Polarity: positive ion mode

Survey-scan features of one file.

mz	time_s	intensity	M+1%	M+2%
135.124	428	2.5e1	-	-
1091.511	428	2.2e1	-	-
488.352	428	1.0e1	-	-
374.301	428	4.8e1	-	-
235.178	428	4.5e1	-	-
708.391	428	3.9e1	-	-
196.150	428	3.7e1	-	-
258.198	428	1.2e1	-	-
307.088	429	3.7e1	-	-
128.961	429	3.0e1	-	-
130.974	429	2.5e1	-	-
201.017	430	2.1e1	-	-
163.041	430	1.6e1	-	-
814.320	430	8.1e0	-	-
297.239	431	2.1e1	-	-
102.094	431	1.7e1	-	-
661.289	432	2.3e1	-	-
661.302	432	2.3e1	-	-
387.159	432	1.7e1	-	-
712.381	433	3.1e1	-	-
676.243	433	1.0e1	-	-
386.157	433	1.0e1	-	-
107.086	434	1.2e1	-	-
111.986	434	1.2e1	-	-
659.150	435	3.2e1	-	-
114.974	435	1.1e1	-	-
158.009	435	1.5e1	-	-
135.086	436	1.2e1	-	-
128.956	436	3.6e1	-	-
155.003	437	2.8e1	-	-
186.961	437	2.6e1	-	-
616.325	437	8.5e0	-	-
112.021	437	3.0e1	-	-
201.013	437	2.0e1	-	-
185.992	438	1.8e1	-	-
128.959	438	4.2e1	-	-
169.982	438	1.5e1	-	-
182.993	439	2.1e1	-	-
111.985	440	2.3e1	-	-
102.093	441	1.8e1	-	-
112.963	441	9.7e0	-	-
396.237	442	4.8e1	-	-
473.144	442	2.4e1	-	-
127.041	442	2.0e1	-	-
115.971	442	1.8e1	-	-
331.091	442	1.7e1	-	-
110.021	443	2.7e1	-	-
201.010	443	2.4e1	-	-
100.511	443	1.5e1	-	-
159.983	444	9.1e0	-	-
171.999	445	1.0e1	-	-
182.994	446	2.5e1	-	-
111.990	446	2.3e1	-	-
111.530	446	1.1e1	-	-
185.990	446	1.6e1	-	-
112.019	447	4.1e1	12	-
127.046	447	1.1e1	-	-
473.132	447	1.0e1	-	-
323.093	449	5.3e1	33	-
283.071	449	2.9e1	-	-
510.198	449	2.5e1	-	-
331.086	449	1.0e1	-	-
130.971	450	4.2e1	-	-
158.016	450	9.1e0	-	-
105.074	450	8.2e0	-	-
279.092	451	1.3e1	-	-
525.151	451	8.1e0	-	-
696.390	452	2.6e1	-	-
121.110	452	1.6e1	-	-
348.286	453	4.7e1	-	-
376.320	453	4.1e1	-	-
685.468	453	3.8e1	-	-
426.186	453	3.5e1	-	-
389.177	453	2.4e1	-	-
313.242	453	2.4e1	-	-
508.382	453	2.4e1	-	-
100.512	453	1.2e1	-	-
160.122	453	8.2e0	-	-
159.123	453	5.0e1	-	-
481.319	453	1.8e1	-	-
389.168	454	2.7e1	-	-
615.316	454	2.1e1	-	-
211.143	454	2.1e1	-	-
614.303	454	1.7e1	-	-
779.333	454	1.1e1	-	-
147.124	454	4.6e1	-	-
362.303	454	4.1e1	-	-
211.137	454	1.5e1	-	-
158.965	455	5.4e1	-	-
182.995	455	1.7e1	-	-
269.188	455	1.6e1	-	-
177.131	456	3.3e1	19	-
354.249	457	4.6e1	-	-
115.965	457	1.0e1	-	-
1461.668	457	9.1e0	-	-
186.959	457	1.9e1	-	-
151.117	457	1.8e1	-	-
750.313	458	2.2e1	-	-
137.097	458	1.0e1	-	-
597.336	458	2.0e1	-	-
115.080	458	1.5e1	-	-
213.155	459	4.7e1	-	-
603.337	459	3.7e1	-	-
865.396	459	3.5e1	-	-
481.248	459	3.4e1	-	-
123.083	459	1.9e1	-	-
109.103	459	1.7e1	-	-
583.357	459	1.4e1	-	-
777.315	459	1.3e1	-	-
121.106	459	3.5e1	-	-
167.149	459	3.0e1	-	-
866.386	459	2.8e1	-	-
177.135	459	2.6e1	-	-
981.474	459	1.5e1	-	-
478.264	459	1.3e1	-	-
133.106	460	5.8e1	-	-
237.155	460	5.4e1	-	-
107.088	460	1.6e1	-	-
181.160	460	1.6e1	-	-
480.238	460	5.5e1	-	-
273.089	460	3.4e1	-	-
270.098	460	2.7e1	-	-
580.146	460	1.2e1	-	-
239.070	461	1.4e1	-	-
111.523	462	9.1e0	-	-
484.258	463	3.6e1	-	-
128.960	463	2.5e1	-	-
239.079	463	2.3e1	-	-
547.148	464	8.6e0	-	-
268.091	464	2.9e1	-	-
272.097	464	1.2e1	-	-
111.990	464	1.0e1	-	-
167.146	466	1.3e1	-	-
158.013	466	8.5e0	-	-
215.180	466	1.2e1	-	-
155.006	467	3.2e1	-	-
102.096	468	2.3e1	-	-
110.019	468	2.0e1	-	-
100.513	468	1.8e1	-	-
115.966	468	1.1e1	-	-
155.002	469	4.5e1	-	-
182.992	469	2.2e1	-	-
111.521	470	1.0e1	-	-
130.975	470	4.2e1	-	-
112.964	470	1.0e1	-	-
102.094	471	2.3e1	-	-
683.282	471	1.3e1	-	-
184.994	471	1.2e1	-	-
159.972	471	9.1e0	-	-
728.233	471	8.1e0	-	-
487.279	472	2.1e1	-	-
128.956	472	3.7e1	-	-
186.966	472	2.7e1	-	-
603.360	472	1.9e1	-	-
623.290	472	1.3e1	-	-
643.242	472	1.0e1	-	-
505.294	473	3.6e1	-	-
231.053	473	1.2e1	-	-
602.364	473	4.8e1	-	-
249.066	473	1.7e1	-	-
169.989	473	1.5e1	-	-
283.252	474	4.1e1	-	-
636.241	474	3.0e1	-	-
565.310	474	2.4e1	-	-
641.250	474	2.2e1	-	-
143.969	474	1.4e1	-	-
241.893	474	9.1e0	-	-
171.992	474	9.0e0	-	-
547.303	474	4.8e1	-	-
185.993	474	1.5e1	-	-
300.247	474	1.0e1	-	-
130.972	475	3.8e1	-	-
485.299	475	2.8e1	-	-
111.524	475	1.0e1	-	-
112.518	475	9.1e0	-	-
284.258	475	1.2e1	-	-
679.277	476	1.9e1	-	-
145.941	476	1.1e1	-	-
569.347	477	1.3e1	-	-
608.345	477	1.0e1	-	-
620.241	478	1.2e1	-	-
111.527	479	9.1e0	-	-
636.228	479	1.7e1	-	-
557.174	479	1.0e1	-	-
283.255	480	3.5e1	-	-
679.295	481	2.2e1	-	-
241.893	481	1.4e1	-	-
302.266	482	1.8e1	-	-
111.527	482	9.1e0	-	-
639.248	483	4.7e1	28	-
679.278	483	1.8e1	-	-
568.332	483	4.2e1	-	-
102.098	484	1.8e1	-	-
111.988	484	2.0e1	-	-
112.967	484	1.6e1	-	-
149.027	485	1.6e1	-	-
158.011	485	1.3e1	-	-
201.019	486	2.3e1	-	-
485.291	486	2.0e1	-	-
115.971	486	1.4e1	-	-
